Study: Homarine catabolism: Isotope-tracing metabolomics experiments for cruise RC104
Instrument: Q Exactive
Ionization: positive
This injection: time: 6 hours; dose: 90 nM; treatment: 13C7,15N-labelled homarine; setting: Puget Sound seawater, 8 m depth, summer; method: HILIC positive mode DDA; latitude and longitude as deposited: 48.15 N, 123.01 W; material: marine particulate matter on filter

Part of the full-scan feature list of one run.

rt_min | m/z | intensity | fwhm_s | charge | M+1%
11.80 | 151.0898 | 1.4e4 | 20 | - | -
11.80 | 209.0383 | 1.3e4 | 17 | - | -
11.80 | 525.8929 | 1.2e4 | 36 | - | -
11.80 | 286.1129 | 1.1e4 | 21 | - | -
11.80 | 132.0541 | 1.1e4 | 18 | - | -
11.80 | 649.8814 | 1.0e4 | 124 | - | -
11.80 | 134.0964 | 8.3e3 | 41 | - | -
11.80 | 240.1422 | 8.0e3 | 32 | - | -
11.80 | 312.0525 | 7.9e3 | 10 | - | -
11.80 | 99.9877 | 6.6e3 | 21 | - | -
11.83 | 171.0763 | 4.6e4 | 19 | - | -
11.83 | 121.0691 | 1.3e4 | 18 | - | -
11.83 | 156.0655 | 1.3e4 | 16 | - | -
11.83 | 416.9777 | 1.2e4 | 50 | - | -
11.83 | 151.0834 | 1.1e4 | 20 | - | -
11.83 | 234.1851 | 1.1e4 | 75 | - | -
11.83 | 135.0603 | 8.4e3 | 13 | - | -
11.83 | 187.1441 | 7.8e3 | 8 | - | -
11.83 | 65.0267 | 7.6e3 | 20 | - | -
11.85 | 210.0723 | 4.7e4 | 19 | - | -
11.85 | 136.0637 | 4.2e4 | 15 | - | -
11.85 | 150.0865 | 1.3e4 | 20 | - | -
11.85 | 168.0502 | 1.1e4 | 114 | - | -
11.85 | 137.0560 | 1.1e4 | 54 | - | -
11.85 | 134.0633 | 9.2e3 | 19 | - | -
11.85 | 256.2633 | 8.9e3 | 60 | - | -
11.85 | 182.0278 | 8.5e3 | 28 | - | -
11.85 | 498.9147 | 8.2e3 | 24 | - | -
11.87 | 146.0923 | 5.5e4 | 14 | - | -
11.87 | 397.9707 | 1.7e4 | 172 | - | -
11.87 | 144.0517 | 1.7e4 | 103 | - | -
11.87 | 95.0860 | 9.7e3 | 42 | - | -
11.87 | 169.0582 | 8.9e3 | 18 | - | -
11.87 | 101.0349 | 8.3e3 | 17 | - | -
11.87 | 143.0815 | 7.4e3 | 13 | - | -
11.87 | 112.0997 | 6.6e3 | 13 | - | -
11.90 | 207.0727 | 2.7e4 | 182 | - | -
11.90 | 279.0011 | 1.8e4 | 47 | - | -
11.90 | 215.0883 | 1.5e4 | 24 | - | -
11.90 | 158.1540 | 9.4e3 | 56 | - | -
